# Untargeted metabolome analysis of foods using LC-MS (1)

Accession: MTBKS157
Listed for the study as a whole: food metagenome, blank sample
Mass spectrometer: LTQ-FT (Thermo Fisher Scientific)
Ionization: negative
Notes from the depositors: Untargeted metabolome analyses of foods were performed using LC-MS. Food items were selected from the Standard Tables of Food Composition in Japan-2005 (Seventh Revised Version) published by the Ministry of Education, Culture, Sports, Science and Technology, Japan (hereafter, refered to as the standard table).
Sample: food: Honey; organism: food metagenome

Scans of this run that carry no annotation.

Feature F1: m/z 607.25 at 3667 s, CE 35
strong (>30%): 341.14
medium (5-30%): 179.01 220.93 250.68 265.17 342.92 347.08 396.33 418.35 445.59 493.39 501.23 510.99 516.36 563.29 576.19 577.66 589.60

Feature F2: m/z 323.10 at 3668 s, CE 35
strong (>30%): 112.92 160.90 233.14 305.10
medium (5-30%): 100.88 118.96 124.95 143.06 154.98 179.01 203.10 221.05 235.09 263.01 275.23 277.14 279.16 293.15

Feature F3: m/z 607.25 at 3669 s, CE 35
strong (>30%): 341.12 589.01
medium (5-30%): 179.02 203.25 221.04 250.93 265.35 323.19 398.97 485.30 501.31 511.57 523.69 547.30 561.20 562.04 563.70 589.68

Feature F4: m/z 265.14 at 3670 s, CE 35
strong (>30%): 204.14 222.17
medium (5-30%): 110.97 153.07 154.06 221.27
weak (<5%): 112.04 146.01 202.15 203.13

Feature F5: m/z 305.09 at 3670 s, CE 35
strong (>30%): 143.00 161.13 215.02 261.09 286.23 287.15
medium (5-30%): 97.01 100.84 110.95 113.05 124.93 127.00 178.92 185.09 245.12 258.35 275.16 277.13

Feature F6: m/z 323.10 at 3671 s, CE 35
strong (>30%): 113.03 160.90 232.97 305.17
medium (5-30%): 100.96 143.00 167.04 179.01 203.02 221.08 263.21 275.14 277.13 279.14
weak (<5%): 118.91 124.99 158.98 235.05

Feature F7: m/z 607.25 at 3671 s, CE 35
strong (>30%): 340.94 561.19
medium (5-30%): 179.04 262.99 265.14 317.29 323.17 339.15 363.27 400.16 445.45 517.35 534.81 562.25 563.40 572.15 589.30 589.92

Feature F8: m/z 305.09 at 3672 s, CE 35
strong (>30%): 124.95 161.05 286.19 287.24
medium (5-30%): 100.98 113.03 118.88 127.03 142.91 178.96 197.16 214.98 245.15 259.23 261.06 269.20 275.19 277.19

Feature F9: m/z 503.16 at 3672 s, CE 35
strong (>30%): 161.16 221.10 323.10 341.24 457.08 485.11
medium (5-30%): 148.16 178.86 230.29 339.11 397.05 424.55 441.16 459.35 466.79 472.46 475.40 486.34

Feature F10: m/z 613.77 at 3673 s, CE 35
strong (>30%): 265.31 478.24 493.51 517.66 522.95 546.76 555.06 568.89 569.50 595.24
medium (5-30%): 257.13 319.18 347.17 385.18 533.02 539.42 553.41 583.66

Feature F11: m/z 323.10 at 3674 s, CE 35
strong (>30%): 112.97 160.98 233.02 305.15
medium (5-30%): 100.96 142.99 179.03 203.08 221.03 235.08 275.08 277.09 279.08
weak (<5%): 118.99 124.93 131.04 167.03 263.07

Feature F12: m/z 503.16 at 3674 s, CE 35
strong (>30%): 161.05 179.01 323.06 341.35 415.66 441.50 459.28 484.89 485.52 486.29
medium (5-30%): 173.23 221.10 381.27 457.51 458.34 467.32 474.82 478.73

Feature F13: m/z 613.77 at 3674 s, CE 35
strong (>30%): 341.33 431.53 493.16 503.04 525.78 567.18 569.16 570.84 585.46 593.47 595.16 596.35 604.92
medium (5-30%): 337.14 462.06 468.39 497.17 568.47

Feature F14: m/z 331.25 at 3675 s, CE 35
strong (>30%): 271.18 313.32
medium (5-30%): 234.92 285.08 287.13 295.31 311.16 316.02
weak (<5%): 157.15 171.11 243.16 268.95 303.14

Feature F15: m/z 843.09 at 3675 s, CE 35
strong (>30%): 475.42 483.48 580.57 730.75 759.26 764.93 824.97
medium (5-30%): 582.38 606.60 647.64 655.03 660.16 753.95 801.82 810.98 823.94

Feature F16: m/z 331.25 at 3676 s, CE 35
strong (>30%): 271.28 313.34
medium (5-30%): 235.01 285.07 287.20 295.23 311.23
weak (<5%): 201.03 217.04 243.17 269.18 293.30 297.32 314.34 316.09

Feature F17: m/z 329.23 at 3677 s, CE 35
strong (>30%): 185.16 241.25 311.27
medium (5-30%): 109.00 171.11 193.14 211.09 223.18 229.20 235.21 243.26 265.46 267.36 275.22 283.06 285.26 293.38 313.50

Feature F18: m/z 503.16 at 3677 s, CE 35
strong (>30%): 161.05 178.99 280.68 323.06 341.36 357.10 413.16 457.40 459.45 485.60 486.40
medium (5-30%): 221.04 361.01 387.15 438.04 465.11 472.53 475.26

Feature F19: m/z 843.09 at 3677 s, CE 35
strong (>30%): 550.64 774.32 797.23 798.13
medium (5-30%): 376.99 382.05 429.13 520.09 689.29 746.29 747.33 752.24 761.93 804.66 817.62 824.43 825.38 842.78

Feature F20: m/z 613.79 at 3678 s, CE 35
strong (>30%): 452.27 477.02 536.17 567.34 569.21 595.12 596.22
medium (5-30%): 325.12 416.27 417.13 440.42 451.43 470.38 481.23 540.39 557.32 560.98 597.06

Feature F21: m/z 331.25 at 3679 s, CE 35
strong (>30%): 271.29 313.28
medium (5-30%): 234.97 295.23 311.26
weak (<5%): 171.10 285.17 287.13 316.08

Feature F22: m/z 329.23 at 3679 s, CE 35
strong (>30%): 311.30
medium (5-30%): 109.09 171.09 185.08 211.07 229.21 241.32 243.12 245.20 259.44 265.35 275.34 283.23 285.14 293.16 309.29 313.26 314.04

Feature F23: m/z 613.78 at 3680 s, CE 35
strong (>30%): 258.97 346.83 348.45 349.34 418.94 435.33 439.80 478.21 499.59 517.17 523.95 553.05 558.05 567.43 568.84 570.45 577.27 596.02

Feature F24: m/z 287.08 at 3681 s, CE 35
strong (>30%): 124.95 179.08 243.04 269.13
medium (5-30%): 101.09 112.94 143.07 161.09 166.93 183.16 195.03 199.15 225.09 227.07 239.01 256.53 258.81 272.16

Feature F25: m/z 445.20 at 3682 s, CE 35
strong (>30%): 265.13
medium (5-30%): 178.99 221.00
weak (<5%): 203.20 381.08 401.21 409.39 427.30

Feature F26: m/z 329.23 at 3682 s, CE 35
strong (>30%): 311.27
medium (5-30%): 109.05 136.95 171.21 183.10 185.13 193.25 211.21 229.19 235.22 241.18 265.28 267.29 283.07 285.22 293.34 309.30 313.41

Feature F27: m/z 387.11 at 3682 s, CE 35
strong (>30%): 341.10 369.25
medium (5-30%): 307.34 315.26 322.89 343.12 351.15 368.13
weak (<5%): 231.08 262.90 299.22 318.68 329.26 338.69 342.27 359.22 367.06 371.22

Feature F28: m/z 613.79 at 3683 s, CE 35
strong (>30%): 297.48 354.27 416.40 435.92 451.11 452.35 478.62 491.93 504.05 523.21 551.34 552.76 569.56 570.56 581.15 595.09 596.38 597.04

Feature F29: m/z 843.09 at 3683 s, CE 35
strong (>30%): 661.95 770.78 798.38 799.49 806.49 811.37 825.46
medium (5-30%): 298.92 337.31 338.41 668.99 727.71 755.24 781.31 794.89 796.42 810.23 824.11

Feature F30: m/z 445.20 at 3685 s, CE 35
strong (>30%): 265.10
medium (5-30%): 178.92 221.12 399.28 400.95 427.24
weak (<5%): 203.18 319.29 335.36 355.18 373.39 381.27 415.15 417.41 425.13

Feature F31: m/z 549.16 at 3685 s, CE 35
strong (>30%): 503.31
weak (<5%): 505.42 518.58 530.55 531.53

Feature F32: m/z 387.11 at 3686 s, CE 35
strong (>30%): 341.05 369.08
medium (5-30%): 329.33 343.43
weak (<5%): 155.05 299.02 322.62 325.39 327.22 342.47 351.21 355.27

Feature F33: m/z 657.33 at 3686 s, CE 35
strong (>30%): 310.99 390.21 581.80 611.07 614.47 639.20 640.03
medium (5-30%): 356.25 481.46 519.81 528.18 543.27 589.83 593.47 595.62 602.32 613.29 618.53

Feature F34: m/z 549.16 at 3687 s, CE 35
strong (>30%): 503.27
medium (5-30%): 406.89
weak (<5%): 251.22 346.31 431.52 445.09 457.47 459.23 463.38 481.55 505.28 531.49

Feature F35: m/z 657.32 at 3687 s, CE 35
strong (>30%): 252.77 310.90 536.75 567.22 599.46 603.71 613.14 639.55
medium (5-30%): 531.06 561.63 565.49 569.37 593.25 594.53 610.80 621.03 627.23 636.14

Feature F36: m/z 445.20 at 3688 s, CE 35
strong (>30%): 265.18
medium (5-30%): 178.84 221.03 398.90 401.33 409.29 426.70
weak (<5%): 261.23 354.92 373.58 381.21 387.24 399.76 427.36

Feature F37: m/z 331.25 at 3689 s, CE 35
strong (>30%): 313.40 314.30
medium (5-30%): 171.11 272.29 295.38 296.36 311.42 312.48
weak (<5%): 155.11 158.07 172.14 286.28 293.35 294.34 327.23

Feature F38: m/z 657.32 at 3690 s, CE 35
strong (>30%): 310.93 568.57
medium (5-30%): 221.16 275.64 303.26 316.92 567.31 585.87 588.39 595.51 596.78 610.68 611.42 613.19 619.53 621.04 640.71 654.96

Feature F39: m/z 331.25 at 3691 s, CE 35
strong (>30%): 313.28 314.36
medium (5-30%): 171.05 272.39 295.26 296.34 311.33 312.24
weak (<5%): 127.04 154.98 156.93 201.10 271.22 285.50 310.56 315.35

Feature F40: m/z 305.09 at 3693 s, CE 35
strong (>30%): 143.02 286.23 287.21
medium (5-30%): 100.89 112.89 124.93 126.89 140.99 149.02 154.81 160.96 178.89 215.03 231.08 245.04 259.09 261.11 277.02

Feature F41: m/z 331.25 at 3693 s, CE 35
strong (>30%): 313.37 314.31
medium (5-30%): 171.11 272.31 295.40 296.36 311.38 312.55
weak (<5%): 127.07 157.13 184.98 268.15 271.64 315.34

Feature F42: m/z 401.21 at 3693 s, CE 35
strong (>30%): 321.30 383.22
medium (5-30%): 144.92 295.29 311.30 339.35
weak (<5%): 355.04 357.27 365.37

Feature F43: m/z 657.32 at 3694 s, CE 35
strong (>30%): 311.47 312.17 543.83 585.13 612.10 620.78 640.27 641.53
medium (5-30%): 326.98 393.18 410.06 443.03 446.28 496.79 532.03 549.92 565.83 631.31

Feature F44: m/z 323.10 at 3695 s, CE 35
strong (>30%): 112.90 160.91 233.10 305.14
medium (5-30%): 100.97 118.99 124.93 142.95 159.07 178.99 203.12 221.11 235.09 263.07 275.10 277.04 279.09 293.19

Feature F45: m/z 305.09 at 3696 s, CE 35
strong (>30%): 142.98 179.06 259.07 286.28 287.30
medium (5-30%): 101.02 112.90 124.99 127.04 139.14 161.02 167.15 208.91 215.08 231.02 245.11 261.14 275.06

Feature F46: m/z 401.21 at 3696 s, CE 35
strong (>30%): 321.34 383.22
medium (5-30%): 144.96 295.26 339.27
weak (<5%): 311.33 332.53 338.58 357.25 365.22

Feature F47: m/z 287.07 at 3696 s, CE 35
strong (>30%): 124.96 142.99 243.12 269.22
medium (5-30%): 94.95 138.97 140.87 160.90 166.89 169.25 178.84 225.20 227.07 241.10 244.00 257.12 268.54 270.37

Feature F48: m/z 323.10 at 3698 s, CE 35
strong (>30%): 160.93 232.98 305.15
medium (5-30%): 100.96 112.99 124.91 130.87 143.04 167.15 179.04 202.98 215.01 221.09 235.08 263.13 275.12 277.16 279.27

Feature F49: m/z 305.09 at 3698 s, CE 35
strong (>30%): 124.99 142.93 160.94 261.13 286.22 287.24
medium (5-30%): 113.09 127.02 155.04 158.94 167.02 179.13 197.12 215.24 217.25 245.19 269.18 275.03

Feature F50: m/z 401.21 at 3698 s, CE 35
strong (>30%): 321.27 383.21
medium (5-30%): 145.00 311.29 339.35
weak (<5%): 295.22 357.20 365.21

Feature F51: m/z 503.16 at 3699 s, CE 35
strong (>30%): 323.20 486.32
medium (5-30%): 161.10 178.93 297.28 325.28 339.07 340.17 341.17 357.19 383.42 429.27 441.99 457.17 458.40 459.39 473.84 485.26

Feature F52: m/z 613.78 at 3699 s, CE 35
strong (>30%): 394.04 447.33 463.20 517.49 524.29 544.16 569.34 570.34 572.43 596.43
medium (5-30%): 313.93 405.44 433.35 481.20 498.07 576.39 583.88 592.97

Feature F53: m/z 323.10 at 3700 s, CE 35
strong (>30%): 112.90 160.94 233.10 305.20
medium (5-30%): 100.96 118.97 125.03 131.02 142.90 178.95 203.09 221.09 235.17 277.07 279.30 293.15
weak (<5%): 210.99 275.04

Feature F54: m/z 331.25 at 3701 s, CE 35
strong (>30%): 313.30
medium (5-30%): 295.27 311.27
weak (<5%): 171.12 235.03 271.26 293.38 314.34

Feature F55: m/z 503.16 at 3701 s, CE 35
strong (>30%): 323.14 459.30 484.92 486.32
medium (5-30%): 161.04 179.00 221.04 298.99 315.54 341.15 357.18 369.03 383.35 385.39 386.93 429.29 445.72 456.92

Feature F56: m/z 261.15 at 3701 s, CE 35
strong (>30%): 243.15

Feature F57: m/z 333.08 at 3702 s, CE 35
strong (>30%): 287.11 314.24 315.24
medium (5-30%): 255.33 271.40 289.27 297.35 305.08 312.21
weak (<5%): 156.94 171.06 172.18 212.03 227.22 243.24 272.42 295.09 296.36

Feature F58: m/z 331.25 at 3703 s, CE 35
strong (>30%): 313.30
medium (5-30%): 271.25 295.21 311.28
weak (<5%): 127.06 155.08 171.12 235.02 285.26 287.19 309.19 314.29 316.18

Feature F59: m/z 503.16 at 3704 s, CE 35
strong (>30%): 323.19 341.01 459.21 484.36 485.28 486.32
medium (5-30%): 161.00 179.01 221.25 280.87 283.05 357.33 387.17 407.26 413.08 444.42 445.36 457.40

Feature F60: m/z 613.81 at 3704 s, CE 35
strong (>30%): 338.31 368.07 374.23 415.89 443.34 449.41 451.52 452.39 477.82 517.40 525.68 567.09 569.36 570.36 573.44 577.40 578.36 595.42

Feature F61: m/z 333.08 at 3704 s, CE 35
strong (>30%): 287.10 314.34 315.31
medium (5-30%): 171.30 236.88 255.29 271.25 272.34 273.22 289.22 297.35 305.14 312.17 313.69
weak (<5%): 161.07 199.23 227.11 288.25

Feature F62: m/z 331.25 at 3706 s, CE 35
strong (>30%): 313.31
medium (5-30%): 234.96 271.28 295.32 311.13
weak (<5%): 155.19 157.11 171.15 185.04 269.27 285.15 287.06 316.12

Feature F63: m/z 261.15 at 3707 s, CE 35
strong (>30%): 243.24
weak (<5%): 245.23

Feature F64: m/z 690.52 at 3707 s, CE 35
strong (>30%): 243.24 308.18 546.23 571.58 595.45 618.42 643.74 658.94 666.14 672.54 673.47 675.40 678.00
medium (5-30%): 358.22 359.27 416.19 586.35 628.40

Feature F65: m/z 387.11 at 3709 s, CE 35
strong (>30%): 341.13 369.07
medium (5-30%): 343.29 351.29
weak (<5%): 207.15 257.04 263.07 287.48 307.59 325.61 356.68

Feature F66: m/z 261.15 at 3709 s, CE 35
strong (>30%): 243.14
weak (<5%): 245.22

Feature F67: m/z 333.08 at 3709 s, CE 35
strong (>30%): 272.35 287.12 314.33 315.26
medium (5-30%): 161.02 184.86 230.97 255.33 271.30 273.45 297.23 299.37
weak (<5%): 137.06 172.72 179.03 212.94 261.38 275.06

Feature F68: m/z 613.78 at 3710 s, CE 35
strong (>30%): 256.33 312.98 341.17 381.43 449.36 451.17 463.41 478.43 541.30 567.02 567.86 569.52 570.53 594.41 595.77 599.23
medium (5-30%): 383.31 584.54

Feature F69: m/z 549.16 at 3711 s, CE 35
strong (>30%): 503.24
medium (5-30%): 404.31 423.65 455.36 467.20 531.22
weak (<5%): 283.34 309.13 323.04 334.43 341.31 369.00 453.22 477.56 502.22 505.52 519.18 530.45

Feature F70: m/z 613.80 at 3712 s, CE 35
strong (>30%): 236.88 274.98 407.03 434.05 451.29 470.47 506.44 514.34 516.98 523.43 553.47 555.46 568.05 570.32 583.07 595.23 596.86 598.12

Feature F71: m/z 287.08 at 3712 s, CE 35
strong (>30%): 125.00 143.01 179.08 197.02 243.08 269.27
medium (5-30%): 95.03 112.93 122.99 134.97 150.96 160.99 191.10 227.25 229.10 251.22 259.22 268.31

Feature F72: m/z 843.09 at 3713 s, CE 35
strong (>30%): 291.15 502.25 650.89 731.37 794.41 796.41 797.26 823.77 825.19
medium (5-30%): 465.19 469.09 499.78 713.13 728.80 755.21 799.38 805.65 807.17

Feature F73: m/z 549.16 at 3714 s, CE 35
strong (>30%): 503.34
medium (5-30%): 530.98
weak (<5%): 257.42 369.32 433.67 453.14 459.29 462.92 467.44 489.53 505.40 513.05

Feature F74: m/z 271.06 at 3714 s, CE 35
strong (>30%): 151.00
medium (5-30%): 177.07 253.16
weak (<5%): 106.96 124.88 165.04 227.08
